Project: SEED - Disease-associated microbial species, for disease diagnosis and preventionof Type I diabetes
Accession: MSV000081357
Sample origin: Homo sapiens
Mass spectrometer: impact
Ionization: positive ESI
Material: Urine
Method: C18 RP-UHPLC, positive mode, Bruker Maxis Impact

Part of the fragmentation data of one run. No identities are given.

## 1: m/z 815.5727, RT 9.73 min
above 25% of base peak at m/z 815.576.
below 25% at m/z 117.091 175.136 505.343 563.381 621.430 679.475 786.554 787.059 787.556 813.466 813.978.

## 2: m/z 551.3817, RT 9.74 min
above 25% of base peak at m/z 142.941 551.380.
below 25% at m/z 160.951 170.154 265.144 337.114 338.120 548.408 548.481 549.200 549.423 549.483.

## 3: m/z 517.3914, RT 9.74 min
above 25% of base peak at m/z 233.118 517.394.
below 25% at m/z 158.965 163.077 226.959 234.122 235.133 251.130 261.150 515.375.

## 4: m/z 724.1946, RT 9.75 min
above 25% of base peak at m/z 117.091 186.123 351.234 389.258 409.276 438.294 438.795 447.294 467.318 467.821 496.338 496.836 505.339 525.360 525.866 563.377 612.427 679.476 690.988 720.495 720.820 721.479 721.526 722.156 722.503.

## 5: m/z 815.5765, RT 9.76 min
above 25% of base peak at m/z 815.576.
below 25% at m/z 117.092 157.106 447.298 505.342 563.387 621.426.

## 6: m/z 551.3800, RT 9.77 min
above 25% of base peak at m/z 551.381.
below 25% at m/z 142.940 144.937 265.144 338.119 389.262 409.278 415.321 534.486 548.416 548.470 549.427 549.491.

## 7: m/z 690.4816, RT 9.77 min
above 25% of base peak at m/z 690.482.
below 25% at m/z 157.126 226.955 399.312 415.322 508.519 509.521 552.547 623.410 624.417 625.425 626.434 687.483 687.542 688.503 688.564.

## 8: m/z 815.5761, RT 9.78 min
above 25% of base peak at m/z 815.576.
below 25% at m/z 117.092 389.258 447.300 505.342 563.385 679.469.

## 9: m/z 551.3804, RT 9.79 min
above 25% of base peak at m/z 551.380.
below 25% at m/z 142.940 144.934 265.145 380.251 389.263 415.319 505.336 548.406 548.475 549.392 549.413 549.488.

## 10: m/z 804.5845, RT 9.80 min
above 25% of base peak at m/z 99.082 115.077 117.092 157.106 157.125 175.135 186.127 233.179 331.215 371.247 389.257 447.299 448.304 505.343 506.344 563.385 564.386 621.428 622.429 679.472 680.473 737.513 738.522 795.554 801.054 801.556.
below 25% at m/z 176.139 215.150 226.955 313.203 390.262 445.281 561.371 771.530 772.030 796.559.

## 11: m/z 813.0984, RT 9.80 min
above 25% of base peak at m/z 117.092 157.106 157.123 175.135 186.127 215.150 233.179 389.257 447.299 505.343 506.345 563.388 621.430 622.430 679.471 680.469 737.510 738.515 795.553.
below 25% at m/z 244.170 273.190 291.221 313.205 331.215 371.251 448.302 564.385 619.415 796.558.

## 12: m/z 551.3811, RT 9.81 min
above 25% of base peak at m/z 551.380.
below 25% at m/z 142.941 447.297 505.339 548.402 548.465 548.499 549.418 549.490.

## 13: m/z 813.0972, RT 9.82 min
above 25% of base peak at m/z 117.092 157.105 157.123 175.135 186.127 215.149 233.178 389.259 447.298 505.344 506.350 563.385 621.430 622.438 679.471 680.477 737.515 738.512 795.558.
below 25% at m/z 99.081 115.077 244.171 273.192 313.202 331.212 371.248 448.301 564.387 796.557.

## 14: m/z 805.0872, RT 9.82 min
above 25% of base peak at m/z 117.092 157.107 157.123 175.135 186.127 233.179 313.204 331.215 389.257 447.299 505.344 506.347 563.384 621.427 679.472 680.474 737.516 795.559 801.558 802.054.
below 25% at m/z 99.081 115.076 176.140 255.162 371.245 390.262 429.289 448.304 503.326 561.371 564.384 622.432 738.517 796.562 801.061 802.556.

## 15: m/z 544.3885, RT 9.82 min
above 25% of base peak at m/z 261.150 337.111.
below 25% at m/z 99.081 117.093 151.074 175.136 262.154 313.204 322.211 331.217 351.227 371.248 380.249 389.257 390.255 409.275 409.773 429.286 438.295 445.289 447.299 448.312 467.316 467.818 487.331 496.337 496.847 505.335 525.355 525.867 541.354 541.456 541.865 542.410 542.464.

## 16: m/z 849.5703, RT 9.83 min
above 25% of base peak at m/z 815.576 816.079 816.581.
below 25% at m/z 814.571 815.069 817.080 817.582.

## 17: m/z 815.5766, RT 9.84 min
above 25% of base peak at m/z 815.576.
below 25% at m/z 447.300 505.341 563.385 621.426 679.471.

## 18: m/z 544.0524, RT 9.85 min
above 25% of base peak at m/z 261.150.
below 25% at m/z 117.092 175.135 186.130 233.081 233.183 244.169 255.161 262.156 313.205 322.208 331.216 337.109 351.228 351.734 371.242 380.257 389.259 390.258 400.271 409.272 409.777 429.289 438.291 438.803 445.285 447.298 448.303 467.320 467.820 496.335 505.338 541.353 541.443 541.475 542.488.

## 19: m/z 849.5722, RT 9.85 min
above 25% of base peak at m/z 815.576 816.078 816.580.
below 25% at m/z 814.568 815.070 817.081 817.581.

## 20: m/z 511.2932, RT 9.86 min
above 25% of base peak at m/z 142.941.
below 25% at m/z 104.994 160.951 441.336 443.316 444.325 492.448 508.460 508.788 509.354 509.428.

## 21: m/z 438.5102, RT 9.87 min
above 25% of base peak at m/z 436.401 438.511.
below 25% at m/z 186.227 214.255 270.318.

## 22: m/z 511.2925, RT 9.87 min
above 25% of base peak at m/z 142.941.
below 25% at m/z 104.993 144.939 160.953 229.091 383.297 443.279 443.320 490.456 508.373 508.466 509.428 509.467.

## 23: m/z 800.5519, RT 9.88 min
above 25% of base peak at m/z 800.552.
below 25% at m/z 81.032 87.045 99.082 115.077 117.092 157.106 157.123 175.136 186.127 215.150 233.177 313.202 331.212 371.248 389.257 445.287 447.302 448.300 503.323 505.343 561.371 563.384 564.387 621.427 622.432 679.474 680.477 737.514 738.516 777.548 778.552 795.551 796.560 797.567 798.598.

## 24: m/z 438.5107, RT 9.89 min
above 25% of base peak at m/z 436.401 438.511.
below 25% at m/z 173.024 186.227 270.320 435.384.

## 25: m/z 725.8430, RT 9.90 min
above 25% of base peak at m/z 725.845.
below 25% at m/z 351.231 371.249 380.255 389.259 438.294 438.794 447.306 467.315 467.825 496.339 505.344 525.363 525.860 554.382 621.425 679.470 722.478 722.571 722.984 723.531 724.010 724.259.

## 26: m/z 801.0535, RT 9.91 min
above 25% of base peak at m/z 801.053.
below 25% at m/z 87.045 99.083 115.078 117.092 157.107 157.125 175.135 186.125 200.125 233.178 313.206 331.214 371.242 389.257 390.259 447.298 505.343 506.350 561.372 563.386 564.389 621.421 679.474 737.517 777.549 778.060 795.552 797.568 798.559 799.540.

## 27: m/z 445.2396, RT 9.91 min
above 25% of base peak at m/z 443.340.
below 25% at m/z 104.994 179.070 259.040 315.104 389.173 390.179 442.451 443.449 445.237.

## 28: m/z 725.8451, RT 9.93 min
above 25% of base peak at m/z 725.846.
below 25% at m/z 117.092 322.209 351.231 380.249 380.762 389.261 409.272 438.291 447.302 467.316 496.340 525.356 554.381 670.475 679.470 680.473 722.507 722.565 722.616 723.534 724.012 724.156 724.260.

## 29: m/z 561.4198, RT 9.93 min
above 25% of base peak at m/z 561.421.
below 25% at m/z 90.977 158.966 218.927 226.952 275.130 380.755 558.450 559.406 559.518.

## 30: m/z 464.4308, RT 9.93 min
above 25% of base peak at m/z 462.416 464.432.
below 25% at m/z 226.950 461.406.

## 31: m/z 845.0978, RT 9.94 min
above 25% of base peak at m/z 845.098.
below 25% at m/z 117.092 389.256 447.299 563.377 679.467 737.514 815.576 816.072 816.577 843.587.

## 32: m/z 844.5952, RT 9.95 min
above 25% of base peak at m/z 844.597.
below 25% at m/z 117.092 233.178 389.253 447.297 505.343 563.380 621.432 679.471 737.512 815.574 816.079.

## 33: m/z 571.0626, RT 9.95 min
above 25% of base peak at m/z 571.062.
below 25% at m/z 117.093 143.109 158.965 164.923 226.955 261.115 261.155 315.163 316.165 317.173 337.111 343.229 365.139 417.333 551.373 562.126 563.389 568.458 568.514 569.337 569.423 569.485.

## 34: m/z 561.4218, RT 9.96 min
above 25% of base peak at m/z 561.423.
below 25% at m/z 117.092 158.968 240.922 261.150 275.130 277.149 331.216 371.249 390.259 409.279 438.293 447.305 495.341 496.345 546.484 558.407 558.448 559.408 559.484 559.528.

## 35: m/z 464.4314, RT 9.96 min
above 25% of base peak at m/z 462.417 464.432.
below 25% at m/z 158.967 226.956 462.355.

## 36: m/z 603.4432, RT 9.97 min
above 25% of base peak at m/z 267.135 324.208 601.446 603.445.
below 25% at m/z 89.969 116.998 131.008 164.923 174.066 226.957 254.128 261.111 265.967 268.142 311.260 317.176 321.242 325.211 365.144 469.329 600.425 600.481 601.094 601.209 601.315.

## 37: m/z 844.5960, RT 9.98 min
above 25% of base peak at m/z 844.597.
below 25% at m/z 117.092 175.135 186.126 389.255 447.301 505.343 563.384 621.427 679.468.

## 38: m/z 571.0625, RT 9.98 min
above 25% of base peak at m/z 571.063.
below 25% at m/z 164.923 261.117 315.161 337.108 447.301 505.345 569.415 569.480.

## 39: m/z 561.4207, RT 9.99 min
above 25% of base peak at m/z 561.420.
below 25% at m/z 90.977 117.094 157.106 158.967 175.133 186.127 226.955 275.129 313.202 322.210 331.208 342.220 351.231 371.242 380.250 380.755 389.256 400.276 409.278 409.778 429.285 438.288 438.792 447.300 448.301 467.318 496.342 505.343 545.373 558.422 558.478 559.403 559.534.

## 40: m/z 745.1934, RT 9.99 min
above 25% of base peak at m/z 745.193.
below 25% at m/z 164.921 250.255 262.257 263.259 265.971 380.255 389.257 409.276 438.291 438.798 447.302 467.812 496.339 496.836 532.516 544.519 546.538 554.378 562.526 679.469 724.584 725.509 725.576 725.840 726.183 726.515 741.512 741.593 741.830 742.174 742.512 742.601 743.518.
